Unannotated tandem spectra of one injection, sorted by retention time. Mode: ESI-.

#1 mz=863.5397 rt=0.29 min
195.968 54; 213.014 100; 234.046 53; 653.004 55

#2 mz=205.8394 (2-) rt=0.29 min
125.873 100; 157.863 26; 160.842 30; 161.850 29; 205.840 4

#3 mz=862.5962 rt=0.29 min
60.916 100; 60.919 69; 213.015 65; 396.977 47; 430.475 48; 435.025 56; 701.922 90; 764.015 51

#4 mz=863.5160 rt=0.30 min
60.916 4; 193.008 8; 213.015 100; 214.019 6; 327.004 4; 347.011 13; 367.017 17; 387.026 13; 435.024 36; 436.027 5; 580.052 8; 629.048 4; 650.057 7; 682.044 6

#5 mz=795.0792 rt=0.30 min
55.984 31; 60.913 100; 87.875 34; 188.802 37; 310.233 38; 347.775 41; 701.642 60; 704.496 41; 795.081 100

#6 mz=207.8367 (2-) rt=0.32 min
125.873 51; 127.870 100; 157.863 15; 159.860 30; 162.839 43; 163.847 42; 163.986 4; 207.838 5

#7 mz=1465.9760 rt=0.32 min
219.083 100; 219.109 46; 426.335 33; 762.283 44; 772.474 41; 995.351 40

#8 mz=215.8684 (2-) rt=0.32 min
125.872 100; 126.880 8; 157.863 28; 170.871 4

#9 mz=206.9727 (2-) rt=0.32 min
75.002 6; 118.992 51; 125.872 30; 126.873 4; 127.869 53; 157.862 8; 159.860 14; 162.838 22; 162.982 100; 163.847 23; 206.972 27

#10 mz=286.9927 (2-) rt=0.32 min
59.024 3; 60.615 5; 73.039 3; 77.594 3; 102.529 2; 125.872 3; 144.465 3; 217.591 12; 217.617 5; 236.996 6; 247.000 4; 256.881 3; 266.985 15; 286.993 100

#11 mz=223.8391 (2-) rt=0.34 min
60.573 1; 70.689 1; 74.990 1; 97.930 4; 99.925 4; 143.865 1; 164.836 5; 178.834 7; 204.884 3; 205.828 1; 206.879 1; 218.750 4; 221.843 2; 223.840 100

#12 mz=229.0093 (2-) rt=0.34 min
60.647 2; 80.916 35; 99.925 3; 100.925 4; 125.872 10; 157.862 3; 181.897 10; 182.954 4; 188.997 2; 202.888 4; 204.884 4; 209.003 3; 217.033 7; 229.010 100

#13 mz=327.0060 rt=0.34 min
59.897 2; 60.921 2; 60.924 4; 92.995 2; 278.985 2; 286.994 8; 301.710 6; 307.001 23; 327.005 100

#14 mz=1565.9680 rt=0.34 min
108.383 42; 108.837 36; 182.584 36; 301.703 100; 375.112 37; 624.751 40; 702.043 51

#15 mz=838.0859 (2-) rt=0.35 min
60.912 74; 60.915 100; 71.329 52; 78.326 53; 84.495 63; 138.683 56; 702.017 99; 838.077 67

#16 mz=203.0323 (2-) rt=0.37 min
123.877 6; 159.042 100; 160.892 3; 166.833 4; 203.032 35; 221.842 6

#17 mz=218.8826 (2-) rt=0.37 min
61.987 30; 127.869 37; 128.870 36; 129.867 79; 160.842 69; 170.987 27; 174.990 100; 175.037 25; 178.992 30; 184.876 27; 198.982 43; 199.000 25; 201.835 75; 202.887 32

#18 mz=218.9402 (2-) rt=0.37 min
61.987 26; 127.869 41; 128.869 23; 129.867 91; 160.842 74; 161.856 26; 174.990 100; 175.037 22; 184.876 29; 198.982 33; 199.000 22; 201.835 63; 201.879 32; 202.887 30

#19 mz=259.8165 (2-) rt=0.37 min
218.020 6; 221.843 100; 223.839 65; 259.817 4

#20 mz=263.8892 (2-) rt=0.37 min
60.598 9; 162.839 16; 217.851 9; 218.002 27; 221.842 100; 221.866 8; 222.851 8; 230.901 14; 242.919 9; 244.917 7; 245.887 7; 248.866 39; 263.890 50; 281.851 6

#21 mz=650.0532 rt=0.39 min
175.053 3; 213.015 16; 213.034 4; 215.184 42; 215.210 11; 243.739 4; 301.705 6; 348.019 4; 379.089 3; 435.024 11; 436.026 5; 650.050 100

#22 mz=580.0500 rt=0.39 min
60.919 2; 104.017 1; 217.954 1; 347.026 1; 367.036 9; 491.043 1; 511.044 1; 559.034 2; 560.044 2; 580.050 100

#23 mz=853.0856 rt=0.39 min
60.912 18; 60.915 31; 154.189 14; 213.015 30; 301.709 34; 624.499 14; 680.497 18; 702.773 30; 853.090 100

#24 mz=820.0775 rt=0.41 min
60.917 49; 86.083 15; 92.092 13; 120.920 15; 193.850 16; 199.145 15; 231.166 17; 597.939 19; 701.089 22; 820.073 100

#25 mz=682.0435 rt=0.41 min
143.011 18; 171.147 4; 213.015 35; 229.012 4; 239.010 5; 359.941 4; 453.034 100; 650.053 10; 682.044 50

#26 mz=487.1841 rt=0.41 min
73.040 71; 85.040 5; 173.058 8; 218.036 8; 218.062 16; 259.078 8; 259.107 100; 487.184 52

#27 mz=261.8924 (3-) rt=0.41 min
60.917 8; 160.841 6; 202.888 4; 210.892 8; 219.845 95; 223.839 37; 224.908 4; 228.903 13; 242.919 11; 246.869 44; 261.893 100; 279.857 11; 301.706 7; 701.993 7

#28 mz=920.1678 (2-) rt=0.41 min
69.533 88; 87.408 78; 105.455 83; 164.864 89; 388.132 83; 702.026 100

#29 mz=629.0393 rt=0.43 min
53.991 2; 84.946 2; 147.909 2; 218.117 3; 218.143 5; 238.150 2; 265.251 2; 510.324 1; 629.040 100

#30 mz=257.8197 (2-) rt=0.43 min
219.846 46; 221.843 100

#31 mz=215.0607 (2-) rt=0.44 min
122.893 8; 125.872 100; 126.880 8; 157.863 29; 170.870 4; 186.897 7; 194.987 4; 218.172 4

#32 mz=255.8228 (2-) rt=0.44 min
219.846 100

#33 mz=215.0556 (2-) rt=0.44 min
122.893 10; 125.873 100; 126.880 8; 157.863 29; 170.870 5; 186.897 9; 194.988 3

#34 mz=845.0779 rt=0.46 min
219.115 72; 541.911 16; 545.926 18; 845.077 100

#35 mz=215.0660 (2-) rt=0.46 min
122.893 5; 125.872 100; 126.880 6; 157.863 26; 170.871 4

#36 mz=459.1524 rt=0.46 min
215.979 20; 245.091 100; 459.154 21

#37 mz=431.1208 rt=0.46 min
57.008 4; 143.049 4; 160.842 4; 162.838 4; 173.058 45; 187.099 5; 199.037 66; 215.960 37; 231.011 8; 231.075 100; 314.843 4; 390.999 7; 411.003 14; 431.116 19

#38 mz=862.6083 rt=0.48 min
60.913 49; 60.916 100; 102.864 47; 213.015 71; 251.245 52; 520.262 64; 669.723 65; 701.747 71; 765.811 57

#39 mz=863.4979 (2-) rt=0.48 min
60.913 56; 60.916 100; 148.658 42; 213.014 68; 220.943 42; 295.346 41; 701.829 87

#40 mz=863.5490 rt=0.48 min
150.846 40; 213.014 100; 365.360 37; 427.175 43; 464.783 41; 506.531 40; 662.699 42

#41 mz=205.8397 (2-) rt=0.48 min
125.872 100; 157.863 27; 160.842 29; 161.850 29; 205.840 4

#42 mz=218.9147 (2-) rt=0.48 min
61.987 24; 127.870 47; 128.870 36; 129.866 100; 160.841 77; 161.857 21; 170.986 23; 174.989 84; 184.877 22; 198.982 32; 198.999 18; 201.834 53; 201.880 32; 202.887 23

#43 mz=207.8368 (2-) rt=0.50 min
125.873 53; 127.870 100; 157.863 13; 159.860 29; 162.839 42; 163.847 44; 163.986 3; 207.838 5

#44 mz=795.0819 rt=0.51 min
60.914 69; 60.918 26; 65.043 23; 86.919 23; 91.022 22; 116.034 21; 216.064 21; 489.896 27; 598.604 23; 756.120 31; 766.581 26; 795.076 100

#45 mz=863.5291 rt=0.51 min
60.922 49; 70.955 28; 87.930 27; 213.015 70; 223.782 25; 301.709 100; 324.962 29; 435.025 28; 475.983 32; 708.642 53; 708.781 52

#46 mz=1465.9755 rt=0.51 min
119.067 18; 178.664 13; 217.512 100; 301.658 19; 622.544 15

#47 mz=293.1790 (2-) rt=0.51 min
60.621 4; 68.994 2; 96.959 53; 103.919 2; 164.835 2; 217.501 10; 244.983 2; 252.990 2; 272.997 5; 293.180 100; 301.667 2

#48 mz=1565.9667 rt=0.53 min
115.108 14; 128.716 11; 217.032 100; 340.627 14; 518.448 15; 664.497 13

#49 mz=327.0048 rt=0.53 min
240.991 2; 286.992 9; 307.000 21; 308.782 2; 327.006 100

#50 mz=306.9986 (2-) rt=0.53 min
55.463 2; 60.564 5; 77.502 2; 77.838 2; 96.959 3; 160.838 2; 162.838 3; 214.926 4; 219.100 9; 246.477 2; 246.995 3; 266.987 4; 286.993 23; 307.000 100

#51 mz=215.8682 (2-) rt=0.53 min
125.872 100; 126.881 8; 157.863 29; 170.871 4

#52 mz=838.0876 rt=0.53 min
60.914 100; 99.895 29; 702.406 43; 838.081 51

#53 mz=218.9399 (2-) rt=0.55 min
61.987 16; 127.870 16; 128.870 19; 129.866 54; 160.842 50; 161.857 14; 174.990 58; 184.876 20; 198.982 15; 199.000 18; 201.835 33; 201.879 19; 202.887 29; 215.106 100

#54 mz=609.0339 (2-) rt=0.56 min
60.900 8; 60.927 7; 81.548 5; 82.456 6; 89.961 5; 102.077 5; 199.855 6; 215.035 6; 215.060 8; 215.094 53; 215.127 12; 217.454 6; 380.839 6; 609.033 100

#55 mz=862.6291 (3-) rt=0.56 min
219.016 100; 435.021 28

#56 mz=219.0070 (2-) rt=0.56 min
61.987 18; 127.870 39; 128.870 25; 129.867 91; 160.842 63; 161.856 21; 174.989 58; 175.037 17; 184.876 28; 198.981 20; 201.835 52; 201.879 18; 202.887 21; 215.265 100

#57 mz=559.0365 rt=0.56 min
101.128 1; 155.898 2; 215.246 18; 215.272 6; 377.124 2; 539.027 2; 548.981 2; 559.036 100

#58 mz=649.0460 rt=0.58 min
57.904 1; 200.040 2; 213.015 4; 218.932 6; 347.011 2; 367.015 2; 434.028 2; 435.023 22; 436.027 2; 470.408 2; 580.052 2; 629.035 2; 638.397 1; 649.046 100

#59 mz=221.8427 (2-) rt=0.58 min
60.872 1; 162.839 4; 176.836 2; 184.876 1; 186.872 1; 201.879 1; 202.887 1; 203.832 3; 203.876 1; 204.883 1; 215.194 3; 219.846 1; 221.843 100

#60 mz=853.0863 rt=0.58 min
60.913 34; 61.061 14; 77.104 17; 145.811 14; 158.027 16; 213.015 22; 399.802 16; 702.702 36; 736.818 16; 853.086 100

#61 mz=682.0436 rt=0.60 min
60.918 8; 83.972 4; 143.011 22; 199.917 4; 213.015 48; 229.009 5; 239.011 9; 310.680 4; 407.035 5; 453.032 100; 453.096 7; 512.688 4; 650.053 8; 682.042 50

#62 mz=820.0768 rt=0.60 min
169.878 15; 321.970 18; 392.022 18; 820.072 100

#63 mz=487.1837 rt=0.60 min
73.040 79; 85.040 10; 128.106 4; 173.058 13; 259.107 100; 361.146 6; 426.975 5; 487.184 74

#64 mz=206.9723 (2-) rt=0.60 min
75.002 5; 118.992 50; 125.872 33; 126.873 4; 127.870 56; 157.863 8; 159.860 15; 162.839 23; 162.982 100; 163.847 25; 206.972 27

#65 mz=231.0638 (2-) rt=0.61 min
99.925 9; 127.869 32; 132.867 42; 140.960 17; 156.955 17; 159.042 44; 167.068 28; 175.941 12; 181.897 17; 184.950 80; 187.074 11; 210.999 9; 218.704 11; 231.064 100

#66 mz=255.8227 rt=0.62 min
215.066 3; 219.846 100

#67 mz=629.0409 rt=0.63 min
59.948 1; 60.918 3; 214.996 2; 215.021 5; 215.056 14; 215.087 2; 416.031 2; 629.040 100

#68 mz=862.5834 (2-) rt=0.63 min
60.056 17; 60.565 41; 63.110 16; 104.457 19; 109.894 18; 134.063 17; 204.605 19; 213.014 29; 219.034 100; 283.657 21; 354.099 19; 495.056 20

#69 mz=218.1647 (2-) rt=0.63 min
127.870 100; 128.878 8; 159.860 29; 172.867 3; 174.990 3; 181.897 6

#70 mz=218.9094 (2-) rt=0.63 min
61.987 20; 127.869 48; 128.870 44; 129.867 100; 160.842 64; 161.857 23; 170.987 24; 174.990 96; 175.037 22; 184.876 23; 198.982 37; 198.999 28; 201.835 66; 201.880 21

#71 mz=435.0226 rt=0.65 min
60.919 1; 98.116 1; 119.932 1; 140.048 1; 162.839 1; 163.190 1; 327.005 2; 347.012 3; 374.992 1; 395.005 1; 415.019 3; 432.824 1; 435.023 100

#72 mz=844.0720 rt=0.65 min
60.563 56; 182.504 32; 216.232 26; 219.080 100

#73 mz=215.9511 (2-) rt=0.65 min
125.873 100; 126.881 9; 157.863 29; 170.871 4

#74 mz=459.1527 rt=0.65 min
219.092 10; 245.091 100; 459.153 21

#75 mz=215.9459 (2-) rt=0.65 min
125.872 100; 126.881 8; 157.863 28; 170.870 4

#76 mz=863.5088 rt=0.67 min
213.014 100; 213.075 36; 239.813 35; 502.001 36; 556.516 40; 620.663 37

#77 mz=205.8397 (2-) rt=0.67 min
125.872 100; 157.863 24; 160.842 27; 161.850 26; 205.840 4

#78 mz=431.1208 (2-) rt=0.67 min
57.008 5; 60.574 5; 149.766 4; 159.833 4; 160.842 5; 171.056 7; 173.058 44; 199.037 76; 218.684 21; 231.010 7; 231.075 100; 390.995 7; 411.004 15; 431.121 16

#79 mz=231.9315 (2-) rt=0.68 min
99.925 42; 115.920 27; 127.869 100; 132.867 18; 134.047 28; 134.865 28; 143.952 25; 159.860 34; 175.942 56; 181.898 45; 186.935 19; 187.942 28; 204.883 26; 218.088 22

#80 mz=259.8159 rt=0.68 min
217.850 3; 218.082 7; 221.843 100; 223.839 58; 259.818 3

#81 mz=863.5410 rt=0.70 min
136.971 47; 213.014 100; 242.755 56

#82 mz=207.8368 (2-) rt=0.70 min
125.873 54; 127.870 100; 157.863 14; 159.860 24; 162.839 42; 163.847 41; 207.838 5

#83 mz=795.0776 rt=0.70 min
60.924 66; 81.030 22; 81.050 21; 169.980 24; 171.995 25; 202.209 23; 269.878 22; 310.783 22; 387.143 27; 477.465 23; 709.542 86; 795.079 100

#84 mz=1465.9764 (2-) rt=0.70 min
105.498 15; 191.494 16; 218.048 100; 797.133 18; 1246.813 19; 1305.918 21; 1334.636 21

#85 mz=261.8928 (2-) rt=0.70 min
160.842 6; 184.876 5; 202.887 8; 210.892 10; 218.028 12; 219.846 100; 220.854 7; 223.840 46; 224.907 8; 228.903 26; 242.919 18; 246.869 42; 261.893 53; 279.859 15

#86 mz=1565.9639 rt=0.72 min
219.101 100; 225.032 34; 330.691 35; 376.080 29; 927.180 31

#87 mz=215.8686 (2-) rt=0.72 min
125.872 100; 126.881 8; 157.863 26; 170.871 4

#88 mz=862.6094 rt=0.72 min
65.047 51; 94.934 44; 96.052 46; 196.772 57; 213.015 100; 242.097 53; 358.156 51; 713.601 63

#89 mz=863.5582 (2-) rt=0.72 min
60.915 100; 71.003 45; 124.555 47; 135.804 50; 213.015 72; 246.191 43; 627.443 52

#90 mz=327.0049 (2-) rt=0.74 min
60.627 3; 61.355 2; 64.907 2; 74.690 2; 110.784 2; 117.021 2; 127.720 2; 151.075 2; 213.261 2; 217.385 12; 265.254 2; 286.994 8; 306.999 26; 327.006 100

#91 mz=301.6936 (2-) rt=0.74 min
60.564 14; 127.870 14; 160.842 13; 219.045 22; 219.071 36; 221.844 35; 223.840 23; 248.867 17; 250.864 18; 252.990 15; 262.882 21; 263.890 100; 264.881 11; 265.888 47

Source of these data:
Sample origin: Danio rerio
MS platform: Thermo Q Exactive HF-X Orbitrap
Study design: Lipidomics of skeletal muscle from zebrafish lacking Tango2, a gene mutated in human episodic rhabdomyolysis, compared with wild-type siblings. The study asks how Tango2 deficiency alters glycerolipid composition at the basal state.
Method: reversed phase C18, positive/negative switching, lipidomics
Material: muscle
Genotype: tango2 mutant
Time: 4 weeks
Sample: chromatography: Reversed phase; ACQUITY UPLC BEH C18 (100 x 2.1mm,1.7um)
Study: Lipidomics of Tango2 Deficient and Wildtype Zebrafish Muscle Tissue
Accession: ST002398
